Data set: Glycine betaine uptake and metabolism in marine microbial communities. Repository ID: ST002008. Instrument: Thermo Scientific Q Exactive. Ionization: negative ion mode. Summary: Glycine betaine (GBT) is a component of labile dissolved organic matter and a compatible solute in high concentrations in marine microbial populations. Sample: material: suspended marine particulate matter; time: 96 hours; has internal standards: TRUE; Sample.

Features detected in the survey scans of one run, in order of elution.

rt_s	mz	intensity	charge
507	61.017	4.0e5	-
507	140.965	2.2e5	-
507	180.957	2.2e5	-
507	92.049	1.3e5	-
509	123.901	3.6e5	-
509	61.004	2.3e5	-
509	80.011	1.8e5	-
509	293.176	1.8e5	-
509	61.010	1.8e5	-
509	132.983	1.6e5	-
509	109.005	1.1e5	-
510	348.870	1.9e5	-
511	346.872	2.2e5	-
511	102.055	9.3e4	-
512	125.899	1.4e5	-
513	74.993	5.2e5	-
513	136.877	1.6e5	-
513	213.784	1.6e5	-
513	60.974	1.5e5	-
513	136.039	1.5e5	-
514	138.874	1.8e5	-
514	146.024	1.3e5	-
514	211.786	1.1e5	-
514	88.003	9.4e4	-
516	63.999	1.7e5	-
516	124.051	1.2e5	-
516	100.039	7.9e4	-
517	173.082	1.3e5	-
517	110.035	9.9e4	-
517	115.039	9.2e4	-
518	171.831	4.1e5	-
519	119.946	1.6e5	-
519	213.073	1.4e5	-
520	61.005	2.1e5	-
520	173.828	1.3e5	-
520	89.023	1.3e5	-
521	105.045	2.7e5	-
521	118.040	2.4e5	-
521	228.014	1.9e5	-
522	92.024	3.0e5	-
522	170.833	2.3e5	-
522	189.078	1.1e5	-
522	74.023	1.1e5	-
523	150.041	2.3e5	-
523	182.930	1.8e5	-
523	164.034	1.6e5	-
523	172.830	1.5e5	-
523	256.059	2.1e5	-
523	132.899	1.4e5	-
523	138.066	1.1e5	-
524	115.075	2.7e5	-
524	131.035	2.6e5	-
524	168.836	2.0e5	-
524	306.931	1.9e5	-
525	68.013	2.1e5	-
525	99.019	1.3e5	-
525	111.055	1.2e5	-
526	164.839	2.2e5	-
526	304.934	1.9e5	-
526	166.835	8.1e4	-
527	135.894	2.6e5	-
527	146.045	1.3e5	-
527	308.928	7.8e4	-
528	65.013	2.9e5	-
528	163.062	2.9e5	-
528	136.051	2.0e5	-
528	81.045	1.9e5	-
528	175.062	1.8e5	-
528	342.895	1.6e5	-
528	381.966	1.5e5	-
528	136.012	1.4e5	-
528	379.969	1.1e5	-
529	152.883	1.9e5	-
530	189.016	1.7e5	-
530	284.936	1.2e5	-
531	150.886	1.5e5	-
532	156.911	1.8e5	-
532	228.010	1.6e5	-
532	74.961	1.2e5	-
532	246.807	1.1e5	-
533	110.925	3.6e5	-
533	208.934	2.0e5	-
534	61.027	2.4e5	-
534	159.905	2.2e5	-
534	214.945	2.1e5	-
534	179.860	9.6e4	-
534	208.061	9.1e4	-
535	122.035	2.2e5	-
535	156.042	1.3e5	-
535	95.024	1.0e5	-
535	101.023	8.6e4	-
536	212.948	4.2e5	-
536	60.973	1.5e5	-
536	188.092	1.4e5	-
536	188.847	1.1e5	-
536	171.138	1.1e5	-
536	270.798	9.6e4	-
537	151.025	3.0e5	-
537	268.801	1.8e5	-
537	174.860	1.4e5	-
537	92.049	1.0e5	-
537	264.781	9.2e4	-
537	210.842	8.6e4	-
537	137.891	8.4e4	-
538	131.035	5.8e5	-
538	171.067	5.1e5	-
538	91.029	5.0e5	-
538	130.040	4.3e5	-
538	120.056	4.0e5	-
538	118.040	3.9e5	-
538	148.051	3.9e5	-
538	92.024	3.9e5	-
538	134.035	3.8e5	-
538	121.051	3.8e5	-
538	157.051	3.6e5	-
538	133.051	3.0e5	-
538	147.067	2.5e5	-
538	186.078	2.3e5	-
538	159.067	2.3e5	-
538	248.925	2.1e5	-
538	144.056	1.7e5	-
538	124.051	1.6e5	-
538	90.009	1.6e5	-
538	190.073	1.4e5	-
538	187.062	1.3e5	-
538	173.083	1.2e5	-
538	266.804	1.0e5	-
538	262.784	9.7e4	-
538	96.008	7.0e4	-
540	60.870	4.5e5	-
540	228.013	1.5e5	-
540	201.113	1.2e5	-
541	60.957	2.1e5	-
541	250.922	1.2e5	-
542	61.036	1.8e5	-
542	88.003	1.0e5	-
542	72.992	6.9e4	-
543	110.035	1.6e5	-
543	228.009	1.4e5	-
543	111.019	8.1e4	-
543	129.091	7.6e4	-
543	346.872	6.9e4	-
544	156.004	1.8e5	-
544	61.027	1.4e5	-
544	99.019	7.1e4	-
544	121.040	5.7e4	-
545	216.089	9.7e4	-
545	172.830	7.3e4	-
546	60.870	3.0e5	-
546	141.000	5.9e4	-
547	60.974	1.1e5	-
547	204.825	8.6e4	-
547	346.892	5.7e4	-
548	111.055	5.2e4	-
549	156.997	2.2e5	-
549	286.880	1.0e5	-
551	112.984	1.5e5	-
551	288.877	6.4e4	-
552	60.870	3.5e5	-
552	65.997	7.6e4	-
553	162.842	2.4e5	-
553	166.835	7.4e4	-
553	193.050	4.5e4	-
554	248.053	1.3e5	-
554	61.009	8.0e4	-
554	162.067	5.9e4	-
555	208.061	7.1e4	-
556	246.057	2.7e5	-
556	182.856	7.2e4	-
556	284.268	6.1e4	-
556	169.098	5.1e4	-
557	60.984	4.2e5	-
557	210.942	2.1e5	-
557	270.112	8.1e4	-
558	137.940	6.4e4	-
559	212.939	7.6e4	-
559	248.916	7.2e4	-
559	116.071	7.0e4	-
560	61.001	5.7e5	-
560	246.919	8.2e4	-
560	146.024	5.4e4	-
561	60.870	3.0e5	-
561	256.059	5.2e4	-
562	98.973	1.1e5	-
562	172.007	6.2e4	-
562	124.121	5.5e4	-
564	115.003	2.8e5	-
564	199.170	5.0e4	-
565	60.983	5.0e5	-
565	142.972	1.4e5	-
566	282.085	6.4e4	-
566	179.860	5.5e4	-
567	127.075	7.4e4	-
568	217.108	7.0e4	-
569	188.092	1.3e5	-
569	182.093	6.5e4	-
569	208.902	5.6e4	-
570	171.066	2.7e5	-
570	189.078	1.1e5	-
570	146.071	7.2e4	-
